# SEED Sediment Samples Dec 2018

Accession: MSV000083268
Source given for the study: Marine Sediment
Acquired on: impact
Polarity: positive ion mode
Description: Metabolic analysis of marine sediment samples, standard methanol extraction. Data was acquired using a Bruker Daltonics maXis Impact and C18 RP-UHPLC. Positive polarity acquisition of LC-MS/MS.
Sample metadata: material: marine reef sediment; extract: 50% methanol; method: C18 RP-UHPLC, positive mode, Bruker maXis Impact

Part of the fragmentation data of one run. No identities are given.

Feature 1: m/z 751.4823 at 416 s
227.2003; 7 | 751.4827; 999

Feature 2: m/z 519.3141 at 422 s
128.9530; 21 | 133.0866; 25 | 227.2003; 133 | 228.2074; 26 | 385.1783; 21 | 437.2367; 51 | 481.2602; 46 | 517.3318; 83 | 517.3839; 23 | 519.3139; 999

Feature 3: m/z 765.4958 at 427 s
145.0847; 28 | 199.1326; 12 | 226.9518; 20 | 227.1991; 12 | 307.2629; 73 | 308.2647; 20 | 349.2334; 17 | 763.4529; 17 | 763.5148; 12 | 765.4963; 999

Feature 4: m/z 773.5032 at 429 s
133.0842; 32 | 226.9524; 36 | 227.2020; 30 | 307.2608; 45 | 707.4524; 27 | 708.4540; 28 | 752.7733; 48 | 771.4684; 116 | 771.9551; 47 | 773.5029; 999

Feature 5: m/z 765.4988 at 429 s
158.9668; 42 | 200.9500; 44 | 226.9506; 74 | 288.9219; 45 | 307.2641; 68 | 437.2272; 43 | 763.1141; 58 | 763.4601; 221 | 763.7877; 39 | 765.4966; 999

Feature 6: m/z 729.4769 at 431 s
158.9650; 60 | 226.9512; 104 | 227.2000; 170 | 708.7541; 106 | 709.0829; 115 | 709.4334; 90 | 713.6586; 61 | 727.4389; 322 | 727.9331; 266 | 729.4753; 999

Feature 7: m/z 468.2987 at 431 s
80.9466; 24 | 89.0600; 32 | 128.9524; 20 | 133.0857; 47 | 177.1155; 19 | 200.9486; 27 | 227.2007; 39 | 229.1426; 20 | 303.2304; 41 | 468.2973; 999

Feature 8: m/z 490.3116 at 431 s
117.0889; 35 | 133.0856; 59 | 158.9647; 44 | 218.9160; 37 | 220.9346; 43 | 288.9179; 32 | 303.2370; 68 | 487.3226; 229 | 488.3282; 161 | 490.3125; 999

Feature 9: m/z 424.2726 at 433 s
89.0623; 91 | 90.9774; 88 | 133.1018; 71 | 324.3259; 189 | 424.2694; 999

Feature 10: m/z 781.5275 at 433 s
276.2274; 5 | 303.2309; 10 | 304.2355; 5 | 307.2655; 10 | 738.4284; 5 | 778.4894; 5 | 781.5289; 999

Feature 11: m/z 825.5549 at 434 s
133.0849; 36 | 161.1301; 26 | 177.1123; 39 | 226.9530; 37 | 303.2316; 76 | 782.1262; 29 | 782.4639; 35 | 822.4743; 31 | 822.5321; 33 | 825.5533; 999

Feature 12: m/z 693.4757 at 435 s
226.9528; 5 | 303.2310; 6 | 437.1948; 7 | 691.4105; 5 | 693.4756; 999

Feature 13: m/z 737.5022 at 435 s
177.1130; 15 | 226.9473; 16 | 303.2333; 41 | 304.2323; 24 | 307.2642; 36 | 437.2343; 15 | 694.0829; 16 | 694.4085; 25 | 694.7397; 23 | 737.5009; 999

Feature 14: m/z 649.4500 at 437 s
89.0594; 9 | 303.2308; 19 | 612.3710; 18 | 647.3873; 19 | 647.8888; 11 | 649.4503; 999

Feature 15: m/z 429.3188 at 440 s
90.9736; 18 | 158.9621; 28 | 226.9516; 15 | 311.2942; 110 | 312.2979; 15 | 429.3180; 999

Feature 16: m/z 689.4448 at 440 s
90.9784; 7 | 226.9506; 11 | 307.2632; 9 | 445.2032; 12 | 664.7282; 15 | 665.0562; 40 | 665.3871; 10 | 665.7309; 12 | 687.4318; 55 | 689.4440; 999

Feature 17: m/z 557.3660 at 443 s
80.9469; 47 | 90.9752; 36 | 158.9619; 46 | 218.9216; 55 | 229.1441; 30 | 275.1474; 50 | 443.2292; 45 | 555.3489; 109 | 557.3647; 999

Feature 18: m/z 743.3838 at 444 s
200.9553; 59 | 216.9214; 53 | 226.9505; 65 | 227.2031; 61 | 336.9301; 68 | 698.7556; 119 | 699.4126; 46 | 723.4322; 82 | 740.4621; 61 | 743.3856; 999

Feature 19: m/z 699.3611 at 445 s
158.9634; 59 | 226.9521; 40 | 307.2610; 41 | 644.0114; 30 | 654.7252; 42 | 655.0623; 46 | 655.3936; 38 | 679.7296; 33 | 697.4310; 29 | 699.3594; 999

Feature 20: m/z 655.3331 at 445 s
133.0847; 9 | 227.1998; 13 | 307.2616; 35 | 308.2699; 11 | 569.3101; 10 | 610.6893; 17 | 611.0323; 30 | 611.6990; 12 | 653.3922; 15 | 655.3350; 999

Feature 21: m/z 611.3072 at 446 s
89.0604; 16 | 95.0849; 20 | 133.0848; 23 | 200.9527; 44 | 227.2006; 19 | 307.2628; 44 | 566.6666; 14 | 567.0021; 14 | 607.8918; 16 | 611.3075; 999

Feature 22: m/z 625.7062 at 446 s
307.2621; 48 | 393.9709; 65 | 477.9930; 83 | 540.0060; 154 | 541.0082; 95 | 558.0186; 61 | 622.0287; 999 | 623.0303; 929 | 624.0369; 214 | 625.7039; 728

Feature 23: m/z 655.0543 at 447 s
133.0831; 23 | 166.0911; 19 | 307.2607; 53 | 308.2660; 22 | 393.2125; 18 | 610.6967; 95 | 611.0297; 115 | 611.3623; 51 | 611.7091; 19 | 655.0534; 999

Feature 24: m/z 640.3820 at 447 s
89.0580; 34 | 133.0869; 31 | 227.1985; 38 | 307.2629; 34 | 525.2888; 21 | 596.0162; 78 | 596.3516; 78 | 596.6875; 36 | 597.0173; 25 | 640.3795; 999

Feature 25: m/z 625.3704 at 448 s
477.9893; 41 | 540.0054; 118 | 558.0172; 43 | 622.0286; 999 | 623.0315; 250 | 625.3708; 181

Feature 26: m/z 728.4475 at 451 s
89.0602; 10 | 95.0845; 7 | 109.1014; 6 | 133.0865; 16 | 177.1130; 10 | 307.2642; 64 | 308.2686; 17 | 309.2762; 6 | 725.4433; 7 | 728.4455; 999

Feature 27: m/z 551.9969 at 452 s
89.0595; 50 | 95.0851; 49 | 133.0862; 59 | 134.0889; 46 | 135.1171; 46 | 455.3479; 80 | 507.9665; 81 | 519.3376; 97 | 519.8388; 51 | 551.9958; 999

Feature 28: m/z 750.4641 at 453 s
109.1019; 7 | 133.0873; 14 | 177.1138; 9 | 307.2659; 58 | 308.2697; 17 | 684.4228; 23 | 684.9239; 19 | 747.4678; 7 | 748.4509; 7 | 750.4631; 999

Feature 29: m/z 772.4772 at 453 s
133.0871; 43 | 177.1118; 15 | 226.9541; 22 | 255.2352; 272 | 256.2381; 47 | 307.2662; 67 | 706.4347; 97 | 706.9397; 49 | 707.4373; 32 | 772.4769; 999

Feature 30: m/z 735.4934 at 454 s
507.2769; 6 | 706.4324; 19 | 706.9365; 10 | 735.4932; 999

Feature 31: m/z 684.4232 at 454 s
89.0605; 24 | 133.0885; 22 | 216.9231; 10 | 226.9540; 12 | 255.2330; 114 | 307.2661; 47 | 308.2668; 17 | 618.3865; 11 | 681.4185; 12 | 684.4213; 999

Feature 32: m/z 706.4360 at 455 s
133.0878; 14 | 158.9672; 12 | 226.9520; 20 | 307.2647; 66 | 308.2722; 12 | 640.3964; 36 | 640.9017; 14 | 670.9120; 12 | 703.4695; 11 | 706.4355; 999

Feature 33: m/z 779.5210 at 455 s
133.0883; 27 | 305.2505; 88 | 306.2517; 23 | 307.2627; 18 | 507.2800; 33 | 508.2808; 19 | 750.4564; 57 | 750.9689; 43 | 751.4651; 17 | 779.5187; 999

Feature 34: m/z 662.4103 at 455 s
89.0587; 14 | 109.1035; 10 | 200.9583; 13 | 307.2658; 40 | 308.2662; 12 | 596.3700; 15 | 626.3846; 18 | 626.8767; 12 | 659.4106; 15 | 662.4080; 999

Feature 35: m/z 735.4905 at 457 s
133.0862; 82 | 177.1151; 81 | 200.9532; 246 | 216.9232; 83 | 305.2497; 222 | 706.4307; 342 | 706.9310; 174 | 733.4514; 153 | 733.9532; 99 | 735.4907; 999

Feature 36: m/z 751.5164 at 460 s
750.4561; 40 | 750.9564; 28 | 751.5172; 999

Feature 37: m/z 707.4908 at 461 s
706.4278; 19 | 706.9289; 13 | 707.4917; 999

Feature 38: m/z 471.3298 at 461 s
128.9568; 20 | 200.9531; 54 | 468.3435; 38 | 471.3297; 999

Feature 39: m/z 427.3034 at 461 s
90.9769; 86 | 158.9657; 51 | 226.9538; 56 | 424.3116; 120 | 425.3129; 90 | 427.3031; 999

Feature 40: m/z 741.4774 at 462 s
200.9528; 21 | 216.9213; 12 | 226.9508; 11 | 283.2665; 21 | 336.9263; 16 | 738.4566; 270 | 738.9569; 242 | 739.4562; 98 | 739.9600; 65 | 741.4755; 999

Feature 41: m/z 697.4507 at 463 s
226.9521; 21 | 281.2458; 25 | 283.2628; 42 | 284.2738; 17 | 655.3908; 17 | 694.4283; 334 | 694.9305; 221 | 695.4316; 107 | 695.9266; 32 | 697.4501; 999

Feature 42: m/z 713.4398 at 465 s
89.0589; 12 | 133.0843; 19 | 188.1036; 6 | 281.2475; 20 | 283.2621; 33 | 284.2719; 6 | 307.2644; 34 | 671.4070; 6 | 711.4621; 32 | 713.4368; 999

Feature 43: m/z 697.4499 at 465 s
226.9501; 28 | 281.2468; 36 | 283.2648; 50 | 694.4290; 512 | 694.9307; 436 | 695.4295; 157 | 695.9329; 58 | 697.4503; 999

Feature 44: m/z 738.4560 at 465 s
226.9498; 68 | 283.2652; 81 | 305.2481; 87 | 669.4124; 101 | 669.9077; 90 | 735.4503; 970 | 735.9526; 758 | 736.4539; 432 | 736.9523; 181 | 738.4549; 999

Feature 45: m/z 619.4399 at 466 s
393.9716; 24 | 415.9741; 19 | 455.9890; 26 | 475.9941; 32 | 477.9890; 63 | 540.0073; 127 | 558.0168; 54 | 596.6945; 18 | 597.0242; 19 | 619.4398; 999

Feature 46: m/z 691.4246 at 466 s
81.0687; 8 | 144.0773; 7 | 158.9650; 8 | 226.9499; 16 | 283.2601; 15 | 284.2655; 8 | 305.2464; 8 | 307.2642; 31 | 670.3989; 8 | 691.4230; 999

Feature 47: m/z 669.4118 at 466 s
283.2624; 6 | 307.2638; 27 | 308.2675; 7 | 626.3726; 8 | 667.4370; 8 | 669.4105; 999

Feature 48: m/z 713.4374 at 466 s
133.0842; 53 | 158.9630; 71 | 307.2630; 53 | 596.6757; 40 | 647.3953; 672 | 647.9006; 589 | 648.4014; 204 | 648.9067; 45 | 711.4355; 92 | 713.4356; 999

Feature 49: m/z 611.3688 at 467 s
200.9525; 188 | 227.1996; 70 | 278.2425; 68 | 307.2634; 123 | 309.2805; 75 | 567.3394; 81 | 567.6705; 56 | 568.0093; 109 | 609.3957; 999 | 611.3640; 908

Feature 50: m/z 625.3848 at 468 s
307.2619; 25 | 540.0057; 70 | 558.0163; 23 | 622.0286; 512 | 623.0317; 133 | 625.3843; 999

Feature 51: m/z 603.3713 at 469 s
307.2626; 22 | 308.2657; 6 | 603.3707; 999

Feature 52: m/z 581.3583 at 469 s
133.0851; 5 | 307.2620; 23 | 581.3579; 999

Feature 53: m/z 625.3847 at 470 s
477.9894; 52 | 540.0055; 133 | 559.3454; 40 | 622.0279; 999 | 623.0312; 247 | 625.3840; 288

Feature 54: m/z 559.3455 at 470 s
95.0854; 5 | 133.0858; 5 | 307.2626; 22 | 308.2658; 5 | 559.3448; 999

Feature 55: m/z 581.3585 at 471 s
307.2625; 23 | 581.3576; 999

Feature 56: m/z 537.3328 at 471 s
95.0846; 6 | 133.0850; 6 | 307.2637; 26 | 308.2677; 7 | 537.3315; 999

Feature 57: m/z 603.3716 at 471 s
200.9517; 59 | 537.3317; 756 | 537.8328; 593 | 538.3332; 178 | 538.8339; 45 | 545.3121; 36 | 601.3639; 34 | 603.3704; 999

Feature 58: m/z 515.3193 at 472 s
89.0591; 8 | 95.0843; 7 | 109.1000; 6 | 307.2628; 24 | 515.3185; 999

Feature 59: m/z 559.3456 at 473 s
90.9765; 11 | 216.9223; 14 | 226.9478; 8 | 307.2633; 27 | 395.6916; 7 | 493.3055; 68 | 493.8107; 41 | 494.3071; 20 | 557.3611; 12 | 559.3449; 999

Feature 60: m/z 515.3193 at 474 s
95.0854; 9 | 128.9550; 6 | 307.2599; 22 | 393.2173; 5 | 513.3424; 6 | 515.3184; 999

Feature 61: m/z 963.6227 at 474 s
307.2614; 6 | 308.2658; 7 | 963.6235; 999

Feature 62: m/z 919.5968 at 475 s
307.2634; 5 | 919.5970; 999

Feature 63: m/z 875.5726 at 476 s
875.5724; 999

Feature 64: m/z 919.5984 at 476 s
307.2635; 7 | 919.5984; 999

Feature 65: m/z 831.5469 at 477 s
831.5469; 999

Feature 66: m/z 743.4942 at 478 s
743.4941; 999

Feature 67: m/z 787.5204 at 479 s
787.5204; 999

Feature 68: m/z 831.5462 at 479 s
90.9775; 8 | 200.9542; 6 | 216.9230; 11 | 226.9514; 14 | 307.2582; 6 | 352.9015; 7 | 699.4609; 18 | 743.4962; 6 | 829.5227; 11 | 831.5463; 999

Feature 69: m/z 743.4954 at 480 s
743.4950; 999

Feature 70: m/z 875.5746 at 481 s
875.5742; 999

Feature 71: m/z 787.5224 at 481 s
200.9540; 9 | 226.9494; 12 | 307.2637; 6 | 310.9313; 8 | 378.9165; 14 | 655.4405; 15 | 758.9832; 9 | 784.0078; 6 | 787.5212; 999

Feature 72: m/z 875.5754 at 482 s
875.5750; 999

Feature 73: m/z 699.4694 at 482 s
226.9494; 10 | 667.4176; 5 | 697.4204; 7 | 699.4692; 999

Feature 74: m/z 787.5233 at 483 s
787.5236; 999

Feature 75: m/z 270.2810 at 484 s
88.0756; 117 | 100.0778; 24 | 102.0924; 83 | 116.1079; 30 | 172.1707; 21 | 186.1880; 31 | 214.2195; 16 | 270.2808; 999

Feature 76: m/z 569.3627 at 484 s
567.3909; 999 | 569.3636; 337

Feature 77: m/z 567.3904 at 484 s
158.9643; 7 | 226.9518; 7 | 283.2635; 9 | 287.1499; 5 | 567.3910; 999

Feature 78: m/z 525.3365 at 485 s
283.2651; 84 | 523.3644; 794 | 525.3364; 999

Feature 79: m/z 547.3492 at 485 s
128.9541; 5 | 283.2639; 54 | 284.2689; 19 | 307.2652; 13 | 479.3402; 6 | 545.3715; 5 | 545.4105; 5 | 547.3492; 999

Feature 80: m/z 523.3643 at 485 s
89.0604; 8 | 95.0867; 8 | 133.0859; 8 | 283.2651; 169 | 284.2679; 31 | 377.2175; 7 | 523.3650; 999

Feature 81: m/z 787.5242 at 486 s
200.9505; 14 | 242.9413; 6 | 307.2654; 8 | 310.9312; 10 | 378.9179; 15 | 446.9062; 6 | 785.4760; 9 | 787.5248; 999

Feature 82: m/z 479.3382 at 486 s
89.0593; 7 | 133.0870; 12 | 283.2659; 171 | 284.2697; 35 | 479.3382; 999

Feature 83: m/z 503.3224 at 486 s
283.2642; 77 | 284.2663; 17 | 503.3218; 999

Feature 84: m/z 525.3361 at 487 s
283.2640; 77 | 523.3636; 260 | 525.3350; 999

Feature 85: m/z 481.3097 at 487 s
89.0604; 5 | 283.2647; 83 | 284.2687; 23 | 479.3371; 86 | 481.3087; 999

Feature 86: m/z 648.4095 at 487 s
89.0603; 6 | 133.0867; 20 | 289.2556; 9 | 307.2647; 148 | 308.2678; 24 | 309.2795; 48 | 310.2840; 11 | 633.4622; 9 | 648.4096; 999

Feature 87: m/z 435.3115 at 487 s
89.0615; 39 | 283.2642; 184 | 435.3106; 999

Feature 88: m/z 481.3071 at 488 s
90.9784; 6 | 216.9140; 7 | 283.2656; 66 | 479.3341; 37 | 481.3062; 999

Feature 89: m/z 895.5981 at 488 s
283.2646; 7 | 895.5984; 999

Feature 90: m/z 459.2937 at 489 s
128.9532; 13 | 283.2640; 84 | 284.2692; 16 | 457.3479; 12 | 459.2943; 999

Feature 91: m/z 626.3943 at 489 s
309.2809; 31 | 541.0079; 42 | 559.0208; 31 | 623.0336; 547 | 624.0345; 135 | 626.3920; 999

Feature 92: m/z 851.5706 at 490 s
851.5704; 999

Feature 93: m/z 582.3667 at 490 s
309.2782; 43 | 310.2822; 9 | 582.3657; 999

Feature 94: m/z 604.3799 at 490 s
133.0887; 13 | 200.9526; 25 | 307.2620; 39 | 308.2642; 13 | 309.2779; 28 | 311.2980; 10 | 538.3323; 14 | 538.8406; 20 | 583.3571; 12 | 604.3796; 999

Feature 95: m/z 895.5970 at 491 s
216.9248; 27 | 226.9491; 44 | 283.2656; 32 | 582.3618; 26 | 763.5121; 48 | 852.1882; 32 | 852.5280; 36 | 862.5324; 31 | 893.5619; 27 | 895.5954; 999

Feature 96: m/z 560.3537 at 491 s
309.2777; 44 | 310.2845; 10 | 560.3530; 999

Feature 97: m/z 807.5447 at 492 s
807.5449; 999

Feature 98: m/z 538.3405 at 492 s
309.2786; 47 | 310.2828; 13 | 538.3402; 999

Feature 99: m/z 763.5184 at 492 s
763.5187; 999

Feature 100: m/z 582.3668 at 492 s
128.9541; 52 | 309.2813; 92 | 311.2931; 100 | 516.3287; 782 | 516.8303; 437 | 517.3273; 122 | 579.3521; 45 | 582.3671; 999
